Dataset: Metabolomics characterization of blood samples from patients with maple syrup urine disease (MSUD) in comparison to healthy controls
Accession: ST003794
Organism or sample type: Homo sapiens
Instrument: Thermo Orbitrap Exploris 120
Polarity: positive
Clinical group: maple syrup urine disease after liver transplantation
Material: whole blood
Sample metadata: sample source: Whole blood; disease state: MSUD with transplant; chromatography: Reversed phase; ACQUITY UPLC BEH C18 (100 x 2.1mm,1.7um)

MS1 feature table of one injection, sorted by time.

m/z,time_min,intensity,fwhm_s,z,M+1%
614.8107,0.46,2.5e5,1,-,-
876.6499,0.46,2.4e5,1,-,-
810.6624,0.46,2.3e5,1,-,-
688.7387,0.46,2.1e5,2,-,-
812.6707,0.46,2.0e5,1,-,-
336.1433,0.46,1.9e5,2,-,-
344.9838,0.46,1.8e5,1,-,-
784.7345,0.46,1.8e5,2,-,-
310.1872,0.46,1.7e5,3,-,-
796.6624,0.46,1.7e5,1,-,-
588.7284,0.46,1.3e5,1,-,-
294.8435,0.46,1.1e6,2,-,-
174.9380,0.46,8.7e5,2,-,-
564.7946,0.46,7.0e5,1,-,-
90.9768,0.46,6.4e5,3,-,-
376.8066,0.46,5.1e5,2,-,-
530.7534,0.46,5.0e5,1,-,-
514.7792,0.46,4.7e5,1,-,-
226.9515,0.46,4.5e5,2,-,-
788.6771,0.46,4.1e5,1,-,-
704.7148,0.46,3.9e5,1,-,-
446.7920,0.46,3.9e5,2,-,-
696.6800,0.46,3.9e5,2,-,-
430.8182,0.46,3.9e5,1,-,-
328.8849,0.46,3.4e5,2,-,-
462.7660,0.46,3.2e5,1,-,-
126.9209,0.46,3.0e5,3,-,-
244.9236,0.46,2.9e5,2,-,-
425.2146,0.46,2.9e5,5,-,-
213.2073,0.46,2.8e5,2,-,-
362.8309,0.46,2.8e5,2,-,-
790.6742,0.46,2.8e5,1,-,-
778.6446,0.46,2.7e5,1,-,-
735.6963,0.46,2.5e5,1,-,-
360.9577,0.46,2.3e5,1,-,-
378.9001,0.46,2.1e5,1,-,-
166.9508,0.46,2.0e5,2,-,-
772.7016,0.46,1.8e5,1,-,-
292.9701,0.46,1.7e5,1,-,-
390.9471,0.46,1.6e5,1,-,-
568.7423,0.47,1.3e6,1,-,-
106.9508,0.47,1.2e6,3,-,-
736.6654,0.47,9.2e5,1,-,-
586.7138,0.47,8.9e5,1,-,-
668.6778,0.47,8.2e5,1,-,-
600.6900,0.47,8.1e5,1,-,-
636.7299,0.47,6.7e5,1,-,-
670.6756,0.47,6.7e5,1,-,-
209.0089,0.47,6.5e5,3,-,-
720.6897,0.47,5.9e5,1,-,-
654.7015,0.47,5.8e5,1,-,-
520.7240,0.47,5.7e5,1,-,-
804.6521,0.47,4.6e5,1,-,-
684.6520,0.47,4.4e5,1,-,-
722.6882,0.47,4.4e5,1,-,-
364.8004,0.47,3.6e5,2,-,-
780.6440,0.47,3.0e5,1,-,-
155.0791,0.47,1.4e5,3,-,-
584.7162,0.47,1.3e6,1,-,-
448.7411,0.47,1.2e6,1,-,-
400.8193,0.47,1.2e6,1,-,-
486.7783,0.47,1.0e6,1,-,-
652.7039,0.47,1.0e6,1,-,-
450.7386,0.47,9.6e5,1,-,-
223.0245,0.47,8.8e5,3,-,-
532.7021,0.47,8.7e5,1,-,-
660.6466,0.47,7.7e5,1,-,-
534.6995,0.47,7.3e5,1,-,-
570.7398,0.47,7.3e5,1,-,-
468.8069,0.47,7.1e5,1,-,-
402.8169,0.47,6.8e5,1,-,-
644.6725,0.47,6.5e5,1,-,-
436.7625,0.47,6.2e5,1,-,-
552.7684,0.47,6.0e5,1,-,-
602.6876,0.47,5.6e5,1,-,-
504.7500,0.47,4.9e5,1,-,-
710.6614,0.47,4.3e5,1,-,-
420.7885,0.47,3.7e5,1,-,-
470.8042,0.47,3.4e5,1,-,-
628.6955,0.47,3.2e5,2,-,-
554.7653,0.47,3.2e5,1,-,-
303.8999,0.47,2.5e5,1,-,-
646.6701,0.47,2.4e5,1,-,-
348.8058,0.48,1.2e6,1,-,-
474.7520,0.48,1.0e6,1,-,-
476.7493,0.48,1.0e6,1,-,-
284.8138,0.48,9.9e5,2,-,-
232.8967,0.48,8.3e5,2,-,-
574.6876,0.48,8.2e5,1,-,-
332.8319,0.48,8.1e5,2,-,-
171.0530,0.48,8.0e5,3,-,-
364.7798,0.48,7.7e5,1,-,-
576.6847,0.48,7.4e5,1,-,-
522.6736,0.48,7.1e5,1,-,-
592.6585,0.48,6.8e5,1,-,-
350.8034,0.48,6.6e5,2,-,-
560.7109,0.48,6.5e5,1,-,-
524.6707,0.48,6.0e5,1,-,-
366.7775,0.48,5.9e5,1,-,-
558.7135,0.48,5.7e5,1,-,-
634.6433,0.48,5.5e5,1,-,-
650.6177,0.48,5.4e5,1,-,-
658.6489,0.48,5.4e5,1,-,-
642.6751,0.48,4.9e5,1,-,-
590.6613,0.48,4.7e5,1,-,-
786.5917,0.48,4.4e5,1,-,-
334.8294,0.48,4.3e5,1,-,-
676.6213,0.48,3.9e5,1,-,-
245.2336,0.48,3.7e5,2,-,-
384.8453,0.48,3.7e5,1,-,-
702.6303,0.48,3.6e5,1,-,-
381.1673,0.48,3.6e5,4,-,-
674.6232,0.48,3.5e5,1,-,-
316.8581,0.48,3.5e5,1,-,-
716.6073,0.48,3.1e5,1,-,-
668.5903,0.48,2.8e5,1,-,-
608.6361,0.48,2.6e5,1,-,-
296.8132,0.48,2.5e5,2,-,-
354.7719,0.48,2.3e5,1,-,-
252.8658,0.48,2.1e5,1,-,-
377.2757,0.48,1.9e5,1,-,-
356.7693,0.48,1.7e5,1,-,-
180.8830,0.48,1.5e5,1,-,-
408.7618,0.48,1.4e6,1,-,-
227.1157,0.48,1.3e6,1,-,-
482.6945,0.48,1.2e6,1,-,-
231.9885,0.48,1.1e6,2,-,-
498.6684,0.48,1.1e6,1,-,-
196.8570,0.48,1.0e6,2,-,-
496.6711,0.48,9.1e5,1,-,-
480.6972,0.48,8.9e5,1,-,-
338.7771,0.48,8.2e5,2,-,-
216.0146,0.48,8.0e5,2,-,-
340.7744,0.48,6.8e5,2,-,-
440.7098,0.48,6.6e5,1,-,-
390.7906,0.48,6.5e5,1,-,-
484.6918,0.48,6.5e5,1,-,-
566.6558,0.48,6.4e5,1,-,-
500.6659,0.48,6.2e5,1,-,-
438.7124,0.48,6.2e5,1,-,-
211.1417,0.48,5.8e5,1,-,-
356.7484,0.48,5.8e5,2,-,-
251.0308,0.48,5.8e5,1,-,-
466.7202,0.48,5.7e5,1,-,-
354.7510,0.48,5.6e5,1,-,-
295.1030,0.48,5.5e5,1,-,-
582.6301,0.48,5.3e5,1,-,-
724.5507,0.48,5.3e5,1,-,-
392.7878,0.48,5.3e5,1,-,-
514.6421,0.48,5.0e5,1,-,-
322.8031,0.48,4.6e5,1,-,-
550.6823,0.48,4.5e5,1,-,-
564.6588,0.48,4.4e5,1,-,-
548.6849,0.48,4.3e5,1,-,-
708.5760,0.48,4.1e5,1,-,-
285.8950,0.48,4.0e5,1,-,-
568.6535,0.48,4.0e5,1,-,-
198.8543,0.48,3.6e5,2,-,-
512.6449,0.48,3.2e5,1,-,-
175.1441,0.48,3.1e5,2,-,-
234.8939,0.48,3.1e5,1,-,-
227.2230,0.48,2.8e5,1,-,-
584.6277,0.48,2.6e5,1,-,-
257.2336,0.48,2.5e5,1,-,-
199.0843,0.48,2.0e5,1,-,-
287.9257,0.48,1.8e5,1,-,-
236.0796,0.48,1.3e6,1,-,-
181.9616,0.48,1.2e6,2,-,-
414.7069,0.48,1.2e6,1,-,-
213.0748,0.48,9.8e5,1,-,-
412.7096,0.48,9.2e5,1,-,-
398.7330,0.48,8.9e5,1,-,-
212.0796,0.48,8.6e5,1,-,-
328.7483,0.48,8.3e5,1,-,-
416.7044,0.48,7.3e5,1,-,-
238.8418,0.48,7.3e5,2,-,-
396.7356,0.48,7.2e5,1,-,-
344.7222,0.48,6.7e5,1,-,-
472.6655,0.48,6.5e5,1,-,-
151.9511,0.48,6.4e5,2,-,-
240.8389,0.48,5.6e5,2,-,-
464.7232,0.48,5.3e5,1,-,-
490.6368,0.48,5.3e5,1,-,-
486.6422,0.48,5.0e5,1,-,-
474.6628,0.48,4.9e5,1,-,-
470.6684,0.48,4.3e5,1,-,-
456.6915,0.48,4.2e5,1,-,-
400.7302,0.48,4.2e5,1,-,-
556.6271,0.48,4.2e5,1,-,-
430.6809,0.48,3.9e5,1,-,-
640.5888,0.48,3.6e5,1,-,-
324.8004,0.48,3.6e5,1,-,-
540.6531,0.48,3.5e5,1,-,-
382.7591,0.48,3.3e5,1,-,-
428.6835,0.48,3.0e5,1,-,-
259.9851,0.48,2.6e5,1,-,-
197.1015,0.48,2.3e5,1,-,-
208.9725,0.49,1.3e6,2,-,-
284.1371,0.49,1.1e6,1,-,-
330.7455,0.49,8.4e5,1,-,-
346.7195,0.49,8.1e5,1,-,-
174.1237,0.49,7.8e5,2,-,-
404.6780,0.49,7.7e5,1,-,-
488.6395,0.49,7.6e5,1,-,-
388.7042,0.49,6.6e5,1,-,-
314.7715,0.49,5.7e5,1,-,-
214.8499,0.49,5.5e5,3,-,-
332.7429,0.49,5.1e5,1,-,-
178.0587,0.49,4.6e5,2,-,-
206.0552,0.49,4.6e5,1,-,-
312.7743,0.49,4.4e5,1,-,-
406.6754,0.49,4.2e5,1,-,-
402.6808,0.49,4.2e5,1,-,-
165.9877,0.49,4.2e5,2,-,-
348.7168,0.49,3.7e5,1,-,-
380.7618,0.49,3.6e5,1,-,-
386.7068,0.49,3.5e5,1,-,-
196.8779,0.49,1.4e6,3,-,-
185.9597,0.49,1.1e6,3,-,-
192.9986,0.49,5.3e5,2,-,-
270.8104,0.49,5.2e5,2,-,-
161.1285,0.49,4.3e5,2,-,-
252.1630,0.49,4.0e5,2,-,-
344.7429,0.49,3.9e5,1,-,-
286.7843,0.49,3.9e5,2,-,-
284.8729,0.49,2.9e5,2,-,-
328.7690,0.49,2.8e5,2,-,-
402.7014,0.49,2.5e5,1,-,-
404.6989,0.49,2.4e5,1,-,-
288.7819,0.49,2.2e5,1,-,-
168.4443,0.49,2.1e5,2,-,-
261.8895,0.49,2.1e5,1,-,-
255.8941,0.49,2.0e5,2,-,-
191.0403,0.49,1.9e5,2,-,-
478.6314,0.49,1.9e5,1,-,-
198.8760,0.49,1.8e5,3,-,-
362.7143,0.49,1.7e5,1,-,-
239.9201,0.49,1.6e5,2,-,-
430.8092,0.49,1.4e5,1,-,-
188.8253,0.50,1.4e6,2,-,-
244.7869,0.50,1.4e6,2,-,-
338.6879,0.50,1.4e6,1,-,-
302.7455,0.50,1.3e6,1,-,-
468.5818,0.50,1.3e6,1,-,-
334.6934,0.50,1.3e6,2,-,-
170.0924,0.50,1.2e6,1,-,-
396.6464,0.50,1.2e6,1,-,-
169.0584,0.50,1.1e6,2,-,-
98.9190,0.50,1.1e6,2,-,-
163.9778,0.50,1.1e6,2,-,-
378.6752,0.50,1.0e6,1,-,-
123.5944,0.50,1.0e6,1,-,-
171.0166,0.50,1.0e6,2,-,-
306.7399,0.50,9.6e5,1,-,-
195.9772,0.50,8.6e5,2,-,-
380.6725,0.50,8.5e5,1,-,-
436.6338,0.50,8.0e5,1,-,-
392.6520,0.50,8.0e5,1,-,-
528.5377,0.50,7.9e5,1,-,-
246.9170,0.50,7.8e5,2,-,-
456.6026,0.50,7.8e5,1,-,-
472.5765,0.50,7.8e5,1,-,-
248.7813,0.50,6.8e5,2,-,-
438.6310,0.50,6.8e5,1,-,-
512.5639,0.50,6.3e5,1,-,-
466.5846,0.50,6.3e5,1,-,-
275.8662,0.50,6.2e5,2,-,-
410.6232,0.50,6.0e5,1,-,-
376.6780,0.50,5.8e5,1,-,-
450.6106,0.50,5.5e5,1,-,-
510.5666,0.50,5.5e5,1,-,-
324.7112,0.50,5.5e5,1,-,-
398.6437,0.50,5.2e5,1,-,-
412.6205,0.50,5.0e5,1,-,-
340.6853,0.50,4.8e5,1,-,-
158.9220,0.50,4.5e5,2,-,-
180.9039,0.50,4.5e5,3,-,-
288.7687,0.50,4.3e5,1,-,-
333.8249,0.50,4.3e5,2,-,-
542.5146,0.50,4.1e5,1,-,-
346.7402,0.50,4.1e5,2,-,-
203.9319,0.50,4.0e5,2,-,-
296.9206,0.50,4.0e5,2,-,-
167.0217,0.50,3.9e5,2,-,-
335.8221,0.50,3.9e5,2,-,-
259.8923,0.50,3.8e5,2,-,-
224.9863,0.50,3.5e5,2,-,-
349.7987,0.50,3.5e5,2,-,-
198.1236,0.50,3.5e5,1,-,-
306.7871,0.50,3.2e5,1,-,-
277.8637,0.50,3.2e5,1,-,-
155.0428,0.50,3.1e5,2,-,-
351.7960,0.50,3.1e5,2,-,-
230.8100,0.50,3.0e5,1,-,-
228.8129,0.50,3.0e5,1,-,-
409.7544,0.50,3.0e5,1,-,-
308.7373,0.50,2.9e5,1,-,-
354.8793,0.50,2.9e5,1,-,-
434.6367,0.50,2.8e5,1,-,-
176.8940,0.50,2.8e5,2,-,-
467.7133,0.50,2.7e5,1,-,-
110.0715,0.50,2.5e5,1,-,-
483.6873,0.50,2.4e5,1,-,-
356.8765,0.50,2.3e5,1,-,-
308.7843,0.50,2.2e5,1,-,-
330.7663,0.50,2.2e5,2,-,-
420.6727,0.50,2.2e5,1,-,-
298.9181,0.50,2.1e5,1,-,-
393.7808,0.50,2.0e5,1,-,-
360.7167,0.50,2.0e5,1,-,-
391.7836,0.50,1.9e5,1,-,-
266.7531,0.50,1.8e5,1,-,-
319.8481,0.50,1.7e5,1,-,-
229.1547,0.50,1.7e5,2,-,-
370.8532,0.50,1.7e5,1,-,-
317.8509,0.50,1.6e5,1,-,-
324.7584,0.50,1.5e5,1,-,-
372.8504,0.50,1.4e5,1,-,-
151.0478,0.50,1.4e5,2,-,-
243.9184,0.50,1.4e5,1,-,-
338.9054,0.50,1.3e5,1,-,-
382.7167,0.50,1.2e5,1,-,-
172.8513,0.50,9.7e5,1,-,-
180.0033,0.50,7.2e5,2,-,-
526.5406,0.50,6.6e5,1,-,-
188.1393,0.50,5.8e5,2,-,-
230.9431,0.50,4.5e5,2,-,-
366.8917,0.50,4.2e5,1,-,-
158.0214,0.50,2.9e5,1,-,-
309.0581,0.50,2.9e5,2,-,-
140.0683,0.50,2.8e5,1,-,-
253.9358,0.50,2.7e5,1,-,-
190.8231,0.50,2.5e5,1,-,-
142.0475,0.50,2.4e5,2,-,-
335.8606,0.50,2.3e5,1,-,-
177.1345,0.50,2.3e5,1,-,-
269.9097,0.50,2.2e5,1,-,-
290.7658,0.50,1.9e5,1,-,-
105.1043,0.50,1.9e5,2,-,-
141.1387,0.50,1.9e5,2,-,-
169.9858,0.50,1.6e5,2,-,-
327.8684,0.50,1.5e5,1,-,-
334.9437,0.50,1.4e5,1,-,-
485.6847,0.50,1.3e5,1,-,-
336.9487,0.50,1.2e5,1,-,-
223.9722,0.51,9.3e5,1,-,-
207.9982,0.51,7.3e5,1,-,-
245.9541,0.51,5.2e5,1,-,-
261.9280,0.51,4.3e5,1,-,-
276.9851,0.51,4.3e5,1,-,-
319.8867,0.51,3.5e5,1,-,-
119.0841,0.51,2.1e5,4,-,-
158.0403,0.51,1.3e5,1,-,-
192.0242,0.51,1.1e5,1,-,-
133.0609,0.51,1.2e6,2,1,4
186.0163,0.51,6.3e5,2,-,-
208.9611,0.51,4.8e5,2,-,-
338.9852,0.51,4.1e5,1,-,-
137.0710,0.51,2.2e5,2,-,-
152.0319,0.51,2.2e5,2,-,-
205.0682,0.51,1.8e5,2,-,-
321.8924,0.51,1.5e5,1,-,-
226.9717,0.51,1.4e5,2,-,-
214.0588,0.52,1.2e6,1,-,-
383.1160,0.52,1.2e6,2,1,14
279.0476,0.52,8.4e5,2,-,-
170.0423,0.52,5.6e5,2,-,-
192.9872,0.52,3.9e5,3,-,-
76.0393,0.52,3.3e5,3,-,-
298.9929,0.52,3.2e5,2,-,-
263.0737,0.52,2.8e5,2,-,-
198.0849,0.52,2.5e5,2,-,-
319.1613,0.52,2.0e5,1,-,-
268.9823,0.52,1.6e5,2,-,-
323.0114,0.52,1.5e5,2,-,-
210.9977,0.52,1.5e5,3,-,-
204.0091,0.52,1.5e5,1,-,-
283.0189,0.52,1.1e5,3,-,-
106.0501,0.52,1.2e6,2,-,-
160.0969,0.52,1.0e6,1,-,-
102.0552,0.52,9.0e5,3,-,-
176.1393,0.52,6.2e5,2,-,-
84.0445,0.52,3.8e5,4,-,-
256.1027,0.52,3.7e5,2,-,-
270.1183,0.52,3.5e5,2,-,-
74.0600,0.52,3.1e5,3,-,-
142.0264,0.52,2.6e5,2,-,-
134.0449,0.52,2.5e5,4,-,-
309.1292,0.52,2.3e5,2,-,-
288.0747,0.52,1.7e5,2,-,-
336.1400,0.52,1.4e5,2,-,-
251.0366,0.52,1.3e5,1,-,-
249.0456,0.52,1.2e5,3,-,-
343.1234,0.52,1.2e5,3,-,-
186.0542,0.52,1.1e5,1,-,-
245.0802,0.52,1.0e5,1,-,-
215.0696,0.52,9.6e4,1,-,-
127.0391,0.53,9.7e5,4,1,9
258.1101,0.53,8.3e5,2,1,8
223.0924,0.53,5.2e5,3,-,-
